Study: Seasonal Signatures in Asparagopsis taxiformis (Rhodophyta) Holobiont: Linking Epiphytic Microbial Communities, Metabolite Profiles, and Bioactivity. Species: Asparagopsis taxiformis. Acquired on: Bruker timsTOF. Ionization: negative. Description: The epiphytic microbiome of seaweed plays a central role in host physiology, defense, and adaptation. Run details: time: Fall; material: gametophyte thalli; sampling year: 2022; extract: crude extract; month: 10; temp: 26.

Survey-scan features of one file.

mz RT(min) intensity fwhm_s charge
487.2692 10.31 1.4e3 45 -
597.4293 10.34 2.2e3 19 -
581.5265 10.37 2.2e3 19 -
367.2625 10.37 1.9e3 55 -
223.0286 10.37 1.8e3 51 -
367.3581 10.37 1.7e3 13 -
755.5287 10.37 1.6e3 26 -
595.5424 10.37 1.4e3 13 -
196.9022 10.37 1.3e3 32 -
216.8331 10.46 2.0e3 70 -
459.3270 10.50 2.3e3 23 -
347.2993 10.50 1.5e3 13 -
536.2954 10.56 1.7e3 15 -
733.4348 10.56 1.4e3 15 -
732.4383 10.56 1.4e3 11 -
732.3303 10.59 2.0e3 23 -
719.6753 10.59 1.9e3 9 3
121.0296 10.59 1.7e3 45 -
171.1028 10.59 1.6e3 75 -
615.3633 10.59 1.6e3 23 -
751.5377 10.59 1.4e3 32 -
570.5104 10.59 1.3e3 7 -
523.3380 10.59 1.3e3 41 -
539.3913 10.59 1.1e3 7 -
710.2658 10.62 2.1e3 7 -
719.1321 10.62 2.0e3 11 -
719.0283 10.62 1.9e3 11 -
718.9381 10.62 1.9e3 11 -
719.8770 10.62 1.8e3 9 -
719.7574 10.62 1.7e3 11 -
718.9820 10.62 1.7e3 11 2
719.9111 10.62 1.5e3 9 -
720.1164 10.62 1.3e3 9 -
719.0792 10.65 2.0e3 11 -
695.4755 10.65 1.9e3 23 -
174.0775 10.65 1.8e3 29 -
718.7671 10.65 1.8e3 11 3
718.8597 10.65 1.6e3 9 -
612.3847 10.65 1.5e3 39 -
301.2181 10.65 1.4e3 57 -
675.5210 10.65 1.3e3 11 -
665.3168 10.65 1.2e3 9 -
736.2909 10.68 2.1e3 13 -
718.9577 10.68 1.8e3 11 -
345.2834 10.68 1.7e3 33 -
435.2978 10.68 1.3e3 27 -
768.6717 10.68 1.1e3 11 -
613.3291 10.71 2.3e3 48 -
531.3732 10.71 1.7e3 64 -
691.5204 10.71 1.6e3 45 -
554.3622 10.71 1.5e3 37 -
311.2955 10.71 1.5e3 13 -
419.3015 10.71 1.4e3 15 -
779.5752 10.71 1.4e3 36 -
253.0935 10.75 2.1e3 69 -
433.2636 10.78 1.8e3 68 -
774.6354 10.81 1.8e3 29 -
569.2827 10.81 1.7e3 38 -
754.6572 10.81 1.4e3 18 -
725.4554 10.81 1.4e3 52 -
708.6506 10.84 2.2e3 40 -
740.6401 10.84 1.7e3 36 -
540.3288 10.84 1.7e3 48 -
755.4264 10.84 1.5e3 32 1
877.6369 10.84 1.4e3 19 -
657.3346 10.84 1.4e3 36 -
765.4821 10.84 1.0e3 14 -
425.1855 10.87 2.3e3 62 -
669.6053 10.87 2.2e3 41 1
625.3999 10.87 1.8e3 45 -
744.6273 10.87 1.8e3 14 -
236.1056 10.87 1.7e3 54 -
756.5307 10.87 1.5e3 48 -
455.2718 10.87 1.5e3 75 -
842.4887 10.87 1.4e3 10 -
611.4524 10.87 1.4e3 15 -
806.5168 10.87 1.3e3 25 -
671.2957 10.87 1.3e3 12 -
603.4631 10.87 1.2e3 14 -
888.6745 10.90 2.2e3 71 -
199.1705 10.90 1.8e3 80 -
878.6367 10.90 1.8e3 24 -
549.4228 10.90 1.8e3 61 -
765.5555 10.90 1.6e3 30 -
749.5424 10.90 1.5e3 37 -
866.5369 10.90 1.5e3 27 -
739.4709 10.90 1.4e3 36 -
678.6039 10.90 1.3e3 16 -
171.1394 10.90 1.3e3 8 -
123.9022 10.90 1.3e3 23 -
846.6393 10.92 1.8e3 39 -
124.9245 10.92 1.7e3 35 -
591.4312 10.92 1.6e3 45 -
325.1850 10.92 1.6e3 10 -
645.5141 10.92 1.6e3 52 -
852.5216 10.92 1.2e3 25 -
237.0986 10.95 2.3e3 76 -
967.5429 10.95 2.0e3 47 1
320.9987 10.95 1.9e3 8 -
651.5208 10.95 1.7e3 32 -
140.9379 10.95 1.4e3 17 -
653.3578 10.95 1.2e3 26 -
343.2677 10.97 1.9e3 80 -
466.0334 10.97 1.5e3 7 -
835.5562 10.97 1.5e3 7 -
822.5462 10.97 1.4e3 16 -
867.5388 10.97 1.3e3 14 -
461.3512 10.97 1.2e3 19 -
511.2604 11.00 1.8e3 111 -
288.7790 11.03 2.1e3 24 -
158.9392 11.03 1.5e3 14 -
365.2658 11.03 1.5e3 22 -
144.9649 11.06 2.0e3 189 -
625.5050 11.06 2.0e3 24 -
115.9206 11.06 1.6e3 26 -
294.1795 11.06 1.5e3 73 -
473.2823 11.06 1.3e3 32 -
129.0558 11.10 1.8e3 48 -
657.4590 11.10 1.7e3 52 -
487.2685 11.10 1.7e3 22 -
216.8333 11.10 1.5e3 31 -
126.9221 11.10 1.5e3 36 -
611.4889 11.10 1.3e3 11 -
526.3127 11.10 1.3e3 46 -
707.5792 11.13 2.2e3 61 -
781.5826 11.13 2.1e3 25 -
615.3622 11.13 1.7e3 24 -
824.6467 11.13 1.5e3 45 -
115.0764 11.13 1.3e3 22 -
582.3587 11.16 1.8e3 82 -
601.3551 11.16 1.7e3 59 -
956.5448 11.16 1.7e3 14 1
194.9062 11.16 1.6e3 26 -
282.2527 11.16 1.1e3 15 -
586.3623 11.18 1.1e3 14 -
647.3063 11.21 2.3e3 88 -
421.1490 11.21 2.0e3 116 -
514.3615 11.21 1.7e3 73 -
733.4347 11.21 1.4e3 24 -
659.2361 11.21 1.3e3 9 -
411.1697 11.23 1.9e3 114 -
732.4375 11.27 1.3e3 24 -
977.5095 11.29 1.6e3 17 -
391.0205 11.32 2.2e3 9 -
326.2701 11.32 1.7e3 10 -
666.3039 11.32 1.3e3 6 -
405.0366 11.34 2.2e3 7 -
606.4823 11.36 2.3e3 23 -
720.2971 11.48 1.6e3 11 -
314.8934 11.55 1.7e3 21 -
290.9036 11.59 1.6e3 12 -
381.0140 11.61 1.2e3 6 -
156.9434 11.66 2.2e3 16 -
374.8603 11.66 1.6e3 13 -
254.9269 11.66 1.4e3 13 -
380.8482 11.68 2.0e3 10 -
382.8423 11.68 1.7e3 8 -
303.0360 11.68 1.6e3 8 -
160.9348 11.68 1.5e3 8 -
416.8146 11.70 2.2e3 9 -
525.2116 11.70 1.6e3 8 -
226.8308 11.70 1.1e3 11 -
256.9232 11.72 1.7e3 12 -
356.8484 11.72 1.7e3 14 -
132.9002 11.72 1.7e3 10 -
436.8217 11.72 1.6e3 10 -
438.8186 11.72 1.2e3 6 -
304.8582 11.79 1.6e3 8 -
956.5471 11.79 1.6e3 9 -
134.9733 11.81 2.2e3 82 -
119.9471 11.81 1.7e3 13 -
156.9551 11.84 1.6e3 8 -
288.8887 11.88 1.9e3 14 -
248.8955 11.88 1.6e3 16 -
344.8497 11.88 1.3e3 5 -
116.9726 11.90 2.1e3 30 -
410.8234 11.90 1.4e3 10 -
120.9488 11.93 2.0e3 16 -
564.7927 11.96 1.6e3 15 -
368.8374 11.96 1.2e3 11 -
156.9212 11.98 1.4e3 49 -
192.9117 12.00 2.0e3 56 -
498.8203 12.00 1.7e3 16 -
156.8949 12.05 1.4e3 5 -
596.7870 12.05 1.3e3 7 -
238.8704 12.07 2.0e3 14 -
159.8941 12.09 1.5e3 11 -
456.8047 12.11 2.0e3 32 -
428.8570 12.11 1.7e3 21 -
626.7913 12.11 1.6e3 19 -
331.8945 12.11 1.2e3 14 -
679.7724 12.13 1.7e3 20 -
628.7716 12.15 2.2e3 38 -
381.8738 12.15 1.8e3 43 -
646.7870 12.17 1.6e3 24 -
441.8646 12.17 1.1e3 10 -
673.7677 12.19 2.2e3 27 -
840.6999 12.19 2.0e3 25 -
693.7648 12.19 1.7e3 16 -
335.9003 12.19 1.7e3 21 -
573.8101 12.19 1.2e3 11 -
350.8395 12.20 2.3e3 45 -
115.9210 12.20 1.6e3 22 -
390.8319 12.22 2.0e3 39 -
738.7588 12.22 2.0e3 19 -
771.7443 12.22 1.9e3 18 -
184.9681 12.22 1.7e3 39 -
652.7901 12.22 1.5e3 25 -
303.9099 12.24 1.6e3 8 -
726.7508 12.24 1.6e3 17 -
746.7445 12.24 1.6e3 21 -
734.7354 12.24 1.5e3 24 -
668.7712 12.24 1.3e3 12 -
758.7537 12.24 1.3e3 21 -
204.9710 12.26 2.1e3 129 -
373.8857 12.26 2.1e3 31 -
474.8484 12.26 2.0e3 44 -
395.8513 12.26 1.8e3 20 -
567.8025 12.26 1.7e3 16 -
351.8914 12.26 1.4e3 25 -
662.7685 12.27 1.5e3 29 -
425.8488 12.31 2.1e3 28 -
166.9576 12.31 2.1e3 44 -
402.8681 12.32 1.6e3 39 -
534.8175 12.32 1.5e3 40 -
428.8382 12.32 1.4e3 21 -
142.9964 12.34 1.7e3 42 -
160.9497 12.34 1.6e3 18 -
328.8885 12.36 1.7e3 33 -
556.7993 12.36 1.5e3 38 -
331.8946 12.36 1.3e3 9 -
670.7572 12.43 1.4e3 19 -
476.8372 12.44 1.5e3 20 -
348.8890 12.44 1.5e3 30 -
396.8620 12.44 1.3e3 13 -
470.8415 12.48 1.4e3 33 -
436.8429 12.51 2.0e3 58 -
264.9088 12.53 2.0e3 73 -
330.8800 12.55 2.0e3 27 -
224.9163 12.55 1.8e3 70 -
364.8767 12.62 1.8e3 51 -
482.8714 12.65 1.2e3 8 -
172.9582 12.67 1.5e3 4 -
118.9272 12.80 1.6e3 20 -
458.8260 12.82 1.2e3 9 -
172.9583 12.89 1.5e3 12 -
330.8799 12.96 1.3e3 9 -
142.9967 13.01 1.7e3 19 -
201.0258 13.15 1.6e3 38 -
172.9582 13.25 1.3e3 15 -
142.9963 13.30 2.0e3 30 -
246.9302 13.37 1.7e3 43 -
262.9076 13.40 1.3e3 6 -
420.1877 13.51 1.8e3 4 -
397.8603 13.51 1.7e3 17 -
361.8705 13.51 1.2e3 7 -
364.8744 13.52 2.1e3 39 -
344.8780 13.56 1.8e3 27 -
262.9075 13.56 1.6e3 7 -
311.8931 13.56 1.5e3 11 -
500.8156 13.58 2.2e3 53 -
291.8964 13.58 1.6e3 27 -
612.7965 13.59 1.8e3 31 -
401.8709 13.59 1.6e3 8 -
556.8011 13.59 1.2e3 7 -
425.8456 13.59 1.1e3 6 -
417.8581 13.61 2.3e3 16 -
367.8829 13.61 1.6e3 14 -
416.8999 13.61 1.5e3 25 -
450.8223 13.61 1.2e3 9 -
456.8348 13.63 2.2e3 30 -
347.8869 13.63 1.9e3 29 -
522.8055 13.63 1.3e3 11 -
306.8979 13.66 1.5e3 53 -
339.0026 13.72 2.1e3 5 -
343.0631 13.72 2.0e3 7 -
321.0811 13.72 1.7e3 6 -
447.0094 13.72 1.5e3 8 -
578.9527 13.72 1.3e3 9 -
341.0457 13.75 1.7e3 8 -
377.1589 13.75 1.6e3 5 -
161.1006 13.79 1.7e3 10 -
166.9576 13.81 2.0e3 36 -
184.9682 13.82 1.7e3 31 -
156.9434 13.82 1.6e3 40 -
458.8281 13.87 1.3e3 13 -
246.9430 13.89 1.5e3 35 -
522.8071 13.89 1.2e3 11 -
350.8395 13.91 1.5e3 25 -
546.8250 13.91 1.5e3 24 -
284.8680 13.93 1.7e3 38 -
392.8554 13.96 1.8e3 26 -
156.9213 14.03 1.6e3 41 -
118.9520 14.10 2.2e3 58 -
319.2318 14.10 1.6e3 5 -
248.8955 14.10 1.2e3 10 -
443.1417 14.24 2.0e3 44 -
119.9469 14.24 1.6e3 21 -
489.2687 14.27 1.7e3 32 -
405.1569 14.27 1.3e3 8 -
429.2139 14.29 1.4e3 48 -
430.2507 14.31 1.1e3 9 -
343.2677 14.32 1.7e3 29 -
475.3863 14.34 1.9e3 31 -
534.3538 14.34 1.6e3 26 -
421.1489 14.34 1.5e3 14 -
221.0674 14.36 1.6e3 45 -
236.1058 14.36 1.3e3 11 -
469.2389 14.38 2.0e3 44 -
678.5528 14.38 1.9e3 22 -
641.5733 14.39 2.1e3 33 -
307.1957 14.39 2.1e3 40 -
617.4831 14.39 1.9e3 26 -
100.9337 14.39 1.7e3 32 -
383.1746 14.39 1.3e3 9 -
998.5577 14.39 1.2e3 16 -
701.5942 14.41 2.3e3 31 -
468.2892 14.41 2.0e3 31 -
465.2242 14.43 1.9e3 29 -
453.2705 14.44 1.9e3 25 -
449.2944 14.44 1.7e3 24 -
997.5536 14.46 1.6e3 25 -
955.5429 14.46 1.3e3 25 -
375.2940 14.48 2.3e3 27 -
213.1863 14.48 1.7e3 5 -
327.1799 14.48 1.5e3 32 -
495.3675 14.49 1.4e3 11 -
587.3394 14.51 1.8e3 18 -
312.2911 14.53 2.2e3 40 -
156.9550 14.53 2.0e3 52 -
691.2869 14.53 1.9e3 27 -
446.2413 14.55 2.2e3 21 -
815.5886 14.55 2.1e3 35 -
719.3182 14.55 1.6e3 32 -
702.5968 14.55 1.3e3 14 -
679.5493 14.56 2.2e3 26 -
700.3244 14.58 2.3e3 32 -
136.8920 14.65 1.6e3 35 -
299.0447 14.65 1.2e3 20 -
284.2602 14.67 2.1e3 32 -
116.9623 14.73 1.6e3 27 -
119.9471 14.73 1.5e3 20 -
240.0789 14.74 1.8e3 42 -
196.9024 14.74 1.4e3 21 -
368.8380 14.82 1.2e3 6 -
